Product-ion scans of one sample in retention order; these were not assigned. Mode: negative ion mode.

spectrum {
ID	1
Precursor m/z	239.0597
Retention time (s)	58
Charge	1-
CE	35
Mass | RA
53.0446 | 11
62.0388 | 10
64.0046 | 11
74.9904 | 100
75.9901 | 21
89.9771 | 11
91.0216 | 58
92.0211 | 23
93.0011 | 24
106.0738 | 11
139.8494 | 11
149.0093 | 12
224.0278 | 59
}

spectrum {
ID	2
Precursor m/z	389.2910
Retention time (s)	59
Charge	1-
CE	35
Mass | RA
59.0134 | 100
}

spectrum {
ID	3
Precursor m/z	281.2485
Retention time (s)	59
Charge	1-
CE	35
Mass | RA
281.2116 | 1
281.2480 | 100
281.2847 | 1
}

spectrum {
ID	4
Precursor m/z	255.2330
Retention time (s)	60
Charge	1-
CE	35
Mass | RA
255.2325 | 100
}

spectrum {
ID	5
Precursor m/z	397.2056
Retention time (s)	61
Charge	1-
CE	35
Mass | RA
96.9596 | 100
397.2048 | 16
}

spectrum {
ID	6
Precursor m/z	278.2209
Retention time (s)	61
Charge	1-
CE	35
Mass | RA
70.9037 | 34
82.0516 | 36
95.0232 | 31
151.0522 | 35
179.2038 | 39
208.0928 | 32
278.2193 | 100
}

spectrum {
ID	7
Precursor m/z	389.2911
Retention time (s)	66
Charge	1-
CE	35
Mass | RA
59.0134 | 100
}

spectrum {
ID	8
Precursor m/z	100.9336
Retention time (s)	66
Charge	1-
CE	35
Mass | RA
59.0134 | 100
60.0168 | 6
83.9304 | 8
100.9331 | 14
}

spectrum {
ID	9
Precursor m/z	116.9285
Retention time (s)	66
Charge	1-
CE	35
Mass | RA
59.0134 | 7
71.0498 | 3
73.0291 | 2
75.0084 | 2
99.9253 | 100
100.9254 | 6
116.9279 | 58
}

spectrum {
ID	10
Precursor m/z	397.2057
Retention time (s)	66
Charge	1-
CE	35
Mass | RA
96.9596 | 100
397.2048 | 17
}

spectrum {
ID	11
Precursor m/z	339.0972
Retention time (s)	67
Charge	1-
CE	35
Mass | RA
59.0135 | 5
112.9851 | 3
117.0340 | 10
129.0339 | 4
131.0500 | 3
145.0289 | 9
147.0445 | 9
157.0652 | 10
158.0366 | 9
171.0444 | 28
173.0603 | 2
183.0113 | 20
184.0193 | 3
184.0522 | 21
277.2528 | 2
279.2317 | 44
321.2410 | 2
339.0962 | 100
}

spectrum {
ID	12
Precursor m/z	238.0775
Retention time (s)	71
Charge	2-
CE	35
Mass | RA
96.9597 | 100
238.0772 | 42
379.1950 | 2
}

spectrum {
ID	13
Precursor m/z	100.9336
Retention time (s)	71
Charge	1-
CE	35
Mass | RA
59.0134 | 100
60.0168 | 6
83.9304 | 7
100.9331 | 8
}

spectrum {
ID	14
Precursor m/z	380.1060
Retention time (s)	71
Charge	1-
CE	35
Mass | RA
96.9596 | 4
144.0452 | 3
151.0314 | 2
158.0608 | 4
170.0605 | 17
183.0688 | 3
196.0764 | 3
336.0916 | 2
336.1155 | 100
337.1186 | 3
380.1051 | 23
}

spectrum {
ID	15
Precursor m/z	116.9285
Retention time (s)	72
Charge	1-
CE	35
Mass | RA
59.0134 | 4
99.9253 | 100
100.9254 | 3
116.9279 | 53
}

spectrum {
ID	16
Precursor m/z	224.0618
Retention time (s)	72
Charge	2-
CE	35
Mass | RA
79.9569 | 2
96.9595 | 100
224.0608 | 62
351.1622 | 8
}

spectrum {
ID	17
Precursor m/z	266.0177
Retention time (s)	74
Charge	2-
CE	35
Mass | RA
79.9569 | 100
95.0133 | 4
96.9596 | 5
123.0081 | 49
136.0159 | 5
137.0237 | 3
151.0394 | 13
178.5484 | 4
202.9649 | 3
218.0575 | 3
218.5267 | 36
219.0284 | 7
226.0385 | 28
226.5402 | 5
230.9960 | 27
233.0811 | 5
266.0167 | 51
313.0377 | 4
}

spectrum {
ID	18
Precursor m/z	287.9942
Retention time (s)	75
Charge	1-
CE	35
Mass | RA
59.0134 | 100
143.9513 | 3
203.9722 | 3
}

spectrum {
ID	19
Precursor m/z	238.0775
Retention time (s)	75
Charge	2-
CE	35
Mass | RA
80.9165 | 4
96.9597 | 100
238.0772 | 47
379.1951 | 3
}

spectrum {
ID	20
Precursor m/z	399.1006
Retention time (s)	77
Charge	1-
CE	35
Mass | RA
171.0444 | 4
184.0522 | 4
337.0988 | 100
338.1022 | 5
}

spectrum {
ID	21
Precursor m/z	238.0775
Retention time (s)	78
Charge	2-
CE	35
Mass | RA
96.9596 | 100
98.9553 | 4
223.0276 | 3
238.0767 | 39
379.1937 | 3
}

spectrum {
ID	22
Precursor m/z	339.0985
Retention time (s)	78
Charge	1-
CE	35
Mass | RA
117.0340 | 1
119.0498 | 1
129.0340 | 5
145.0288 | 10
145.0653 | 1
147.0445 | 8
153.0284 | 3
158.0366 | 11
171.0444 | 30
172.0478 | 1
173.0602 | 2
183.0113 | 16
184.0192 | 3
184.0522 | 19
185.0598 | 2
197.0270 | 1
279.2318 | 1
339.0962 | 100
}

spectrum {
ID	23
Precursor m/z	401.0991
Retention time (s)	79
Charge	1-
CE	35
Mass | RA
184.0523 | 2
339.0964 | 5
340.0997 | 100
341.1035 | 3
}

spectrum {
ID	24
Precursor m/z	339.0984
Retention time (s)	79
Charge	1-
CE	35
Mass | RA
64.0394 | 12
139.9145 | 11
145.0289 | 28
154.0315 | 17
158.0369 | 29
159.0401 | 25
162.8347 | 10
171.0446 | 67
172.0478 | 79
183.0113 | 100
184.0148 | 61
184.0520 | 38
185.0556 | 33
197.0273 | 12
}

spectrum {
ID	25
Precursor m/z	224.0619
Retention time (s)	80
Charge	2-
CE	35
Mass | RA
79.9569 | 2
96.9596 | 100
224.0609 | 64
351.1623 | 9
}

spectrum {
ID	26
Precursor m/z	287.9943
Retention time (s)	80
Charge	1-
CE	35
Mass | RA
59.0134 | 100
143.9514 | 3
203.9722 | 3
}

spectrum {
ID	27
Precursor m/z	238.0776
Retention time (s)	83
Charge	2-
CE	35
Mass | RA
96.9596 | 100
238.0766 | 46
379.1937 | 3
}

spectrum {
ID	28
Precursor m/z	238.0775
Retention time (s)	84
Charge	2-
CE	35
Mass | RA
96.9596 | 100
98.9553 | 4
238.0768 | 41
379.1937 | 3
}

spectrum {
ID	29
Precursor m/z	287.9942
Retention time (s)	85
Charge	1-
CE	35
Mass | RA
59.0134 | 100
143.9514 | 3
203.9722 | 3
}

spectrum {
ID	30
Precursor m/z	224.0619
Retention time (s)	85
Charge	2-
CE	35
Mass | RA
79.9569 | 2
96.9596 | 100
224.0609 | 61
351.1623 | 8
352.1657 | 2
}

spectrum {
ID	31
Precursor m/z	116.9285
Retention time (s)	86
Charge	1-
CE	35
Mass | RA
99.9252 | 100
116.9279 | 58
}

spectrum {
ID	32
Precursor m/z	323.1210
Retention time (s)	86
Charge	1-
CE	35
Mass | RA
130.0419 | 100
131.0497 | 8
323.1204 | 15
}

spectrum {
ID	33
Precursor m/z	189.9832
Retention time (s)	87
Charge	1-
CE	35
Mass | RA
41.9981 | 59
56.0061 | 17
59.0135 | 43
86.1186 | 19
100.9681 | 19
144.0451 | 41
172.0400 | 27
189.9823 | 100
}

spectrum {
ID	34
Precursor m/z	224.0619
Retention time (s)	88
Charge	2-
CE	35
Mass | RA
79.9569 | 3
96.9596 | 100
98.9554 | 4
224.0610 | 55
351.1624 | 9
352.1658 | 2
}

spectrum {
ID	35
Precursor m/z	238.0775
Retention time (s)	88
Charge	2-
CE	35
Mass | RA
96.9597 | 100
238.0772 | 46
379.1950 | 3
}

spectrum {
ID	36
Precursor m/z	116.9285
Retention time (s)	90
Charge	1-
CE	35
Mass | RA
99.9253 | 100
116.9279 | 54
}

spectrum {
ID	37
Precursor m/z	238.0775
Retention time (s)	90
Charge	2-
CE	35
Mass | RA
96.9595 | 100
98.9553 | 4
223.0274 | 7
238.0765 | 42
379.1933 | 2
}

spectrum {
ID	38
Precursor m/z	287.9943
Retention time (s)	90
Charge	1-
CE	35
Mass | RA
59.0134 | 100
143.9514 | 4
203.9722 | 3
}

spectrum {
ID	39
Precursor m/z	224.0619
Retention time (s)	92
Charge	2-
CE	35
Mass | RA
79.9569 | 2
96.9596 | 100
224.0610 | 67
351.1624 | 10
352.1657 | 2
}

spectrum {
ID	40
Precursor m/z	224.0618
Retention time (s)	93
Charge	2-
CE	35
Mass | RA
79.9570 | 2
96.9596 | 100
98.9554 | 4
129.0552 | 3
224.0611 | 51
351.1625 | 8
}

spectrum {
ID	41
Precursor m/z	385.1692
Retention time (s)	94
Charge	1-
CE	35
Mass | RA
96.9596 | 100
385.1685 | 18
}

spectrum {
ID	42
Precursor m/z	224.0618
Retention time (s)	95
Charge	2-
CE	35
Mass | RA
79.9569 | 2
96.9596 | 100
97.9590 | 3
98.9554 | 15
98.9638 | 3
129.0551 | 12
225.5704 | 6
352.1659 | 5
353.1774 | 2
}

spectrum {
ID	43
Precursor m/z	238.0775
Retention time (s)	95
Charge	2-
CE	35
Mass | RA
96.9596 | 100
238.0767 | 49
379.1937 | 3
}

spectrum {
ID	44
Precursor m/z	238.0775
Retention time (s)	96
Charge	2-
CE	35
Mass | RA
96.9596 | 100
98.9554 | 4
223.0276 | 3
238.0767 | 42
379.1938 | 3
}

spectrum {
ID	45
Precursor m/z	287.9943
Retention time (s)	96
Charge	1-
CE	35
Mass | RA
59.0134 | 100
143.9514 | 4
203.9722 | 3
}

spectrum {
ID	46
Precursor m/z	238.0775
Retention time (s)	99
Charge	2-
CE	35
Mass | RA
96.9596 | 100
97.9590 | 2
98.9554 | 16
98.9638 | 3
195.1020 | 2
223.0276 | 11
239.5865 | 2
380.1969 | 2
}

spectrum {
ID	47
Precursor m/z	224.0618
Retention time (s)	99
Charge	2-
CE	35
Mass | RA
79.9569 | 2
96.9596 | 100
224.0609 | 65
351.1623 | 9
}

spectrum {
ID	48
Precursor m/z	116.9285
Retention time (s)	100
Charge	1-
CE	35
Mass | RA
99.9253 | 100
116.9280 | 60
}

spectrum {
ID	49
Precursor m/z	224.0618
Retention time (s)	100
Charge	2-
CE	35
Mass | RA
79.9569 | 2
96.9596 | 100
98.9554 | 3
129.0551 | 7
224.0610 | 45
351.1624 | 7
}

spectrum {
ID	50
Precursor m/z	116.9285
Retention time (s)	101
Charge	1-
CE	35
Mass | RA
59.0134 | 21
100.9254 | 100
}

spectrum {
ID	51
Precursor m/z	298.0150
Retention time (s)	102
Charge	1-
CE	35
Mass | RA
59.0134 | 61
59.0152 | 23
63.0776 | 17
72.9540 | 14
106.0106 | 16
143.9516 | 20
168.9595 | 40
183.0114 | 100
184.0151 | 49
185.0229 | 16
196.9903 | 77
211.0059 | 35
226.0296 | 31
227.0822 | 15
235.2065 | 15
236.2093 | 15
239.0008 | 96
298.0150 | 33
}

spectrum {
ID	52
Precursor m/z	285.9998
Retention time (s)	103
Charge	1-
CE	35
Mass | RA
59.0134 | 100
96.9596 | 2
116.9282 | 2
141.9568 | 2
}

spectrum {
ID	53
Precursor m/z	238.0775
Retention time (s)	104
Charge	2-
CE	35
Mass | RA
96.9596 | 100
238.0767 | 45
379.1937 | 3
}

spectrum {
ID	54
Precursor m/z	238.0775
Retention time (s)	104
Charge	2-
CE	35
Mass | RA
96.9596 | 100
98.9554 | 4
223.0275 | 4
238.0767 | 40
379.1935 | 3
}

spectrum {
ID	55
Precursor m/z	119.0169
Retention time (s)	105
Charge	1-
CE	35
Mass | RA
59.0134 | 100
}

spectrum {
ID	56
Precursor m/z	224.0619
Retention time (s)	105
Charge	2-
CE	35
Mass | RA
96.9596 | 100
224.0610 | 57
351.1624 | 7
}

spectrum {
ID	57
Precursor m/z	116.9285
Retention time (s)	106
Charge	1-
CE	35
Mass | RA
99.9253 | 100
116.9280 | 57
}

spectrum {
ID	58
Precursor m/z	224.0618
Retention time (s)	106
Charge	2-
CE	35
Mass | RA
79.9569 | 2
96.9596 | 100
98.9554 | 4
129.0551 | 9
224.0610 | 46
351.1624 | 6
}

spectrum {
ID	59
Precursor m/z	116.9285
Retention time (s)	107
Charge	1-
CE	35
Mass | RA
59.0134 | 13
100.9254 | 100
}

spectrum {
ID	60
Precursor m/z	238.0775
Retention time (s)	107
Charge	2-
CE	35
Mass | RA
96.9596 | 100
97.9590 | 2
98.9554 | 12
98.9638 | 3
151.1122 | 3
195.1019 | 4
195.1382 | 2
223.0275 | 14
239.5861 | 4
}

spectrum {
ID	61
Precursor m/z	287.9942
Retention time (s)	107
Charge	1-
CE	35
Mass | RA
59.0135 | 100
143.9514 | 3
203.9724 | 3
}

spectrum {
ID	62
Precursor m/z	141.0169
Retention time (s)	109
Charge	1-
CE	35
Mass | RA
59.0134 | 100
}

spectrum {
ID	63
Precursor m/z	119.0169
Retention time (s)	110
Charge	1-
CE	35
Mass | RA
59.0134 | 100
}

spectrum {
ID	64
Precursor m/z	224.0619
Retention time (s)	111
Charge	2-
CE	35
Mass | RA
79.9569 | 2
96.9596 | 100
224.0610 | 59
351.1624 | 7
}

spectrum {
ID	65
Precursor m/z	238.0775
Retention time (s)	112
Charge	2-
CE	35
Mass | RA
96.9597 | 100
238.0772 | 47
379.1950 | 2
}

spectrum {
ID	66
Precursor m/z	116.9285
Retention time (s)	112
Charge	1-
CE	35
Mass | RA
59.0134 | 13
100.9254 | 100
}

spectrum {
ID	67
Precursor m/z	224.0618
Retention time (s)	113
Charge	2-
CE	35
Mass | RA
79.9569 | 2
96.9596 | 100
98.9554 | 4
129.0551 | 9
224.0610 | 48
351.1624 | 7
352.1658 | 2
}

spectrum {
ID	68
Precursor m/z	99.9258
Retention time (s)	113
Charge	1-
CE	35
Mass | RA
59.0134 | 100
99.9253 | 3
}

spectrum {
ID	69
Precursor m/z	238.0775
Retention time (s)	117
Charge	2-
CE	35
Mass | RA
59.0135 | 2
96.9597 | 100
116.9282 | 2
238.0772 | 43
379.1949 | 3
}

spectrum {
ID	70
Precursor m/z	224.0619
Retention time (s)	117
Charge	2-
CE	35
Mass | RA
79.9569 | 2
96.9596 | 100
224.0610 | 61
351.1624 | 8
}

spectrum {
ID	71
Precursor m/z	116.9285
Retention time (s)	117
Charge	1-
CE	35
Mass | RA
59.0134 | 14
100.9254 | 100
}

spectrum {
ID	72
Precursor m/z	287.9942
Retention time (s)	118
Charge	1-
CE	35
Mass | RA
59.0134 | 100
143.9514 | 3
203.9723 | 3
}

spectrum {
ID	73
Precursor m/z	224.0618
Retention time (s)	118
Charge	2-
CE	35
Mass | RA
79.9569 | 2
96.9596 | 100
98.9553 | 4
129.0551 | 13
224.0610 | 46
351.1624 | 6
}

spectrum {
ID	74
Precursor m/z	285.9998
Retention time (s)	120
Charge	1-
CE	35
Mass | RA
59.0134 | 100
100.9331 | 2
116.9280 | 2
141.9568 | 3
142.9436 | 2
201.9775 | 2
}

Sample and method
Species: Homo sapiens
Mass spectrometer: Thermo Orbitrap Fusion Lumos Tribrid
Treatment: CD19 CAR T cell therapy
Clinical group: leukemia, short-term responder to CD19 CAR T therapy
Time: day 28 after CAR T infusion
Material: bone marrow serum
Method: HILIC negative
Sample: sample source: Bone marrow serum
Title: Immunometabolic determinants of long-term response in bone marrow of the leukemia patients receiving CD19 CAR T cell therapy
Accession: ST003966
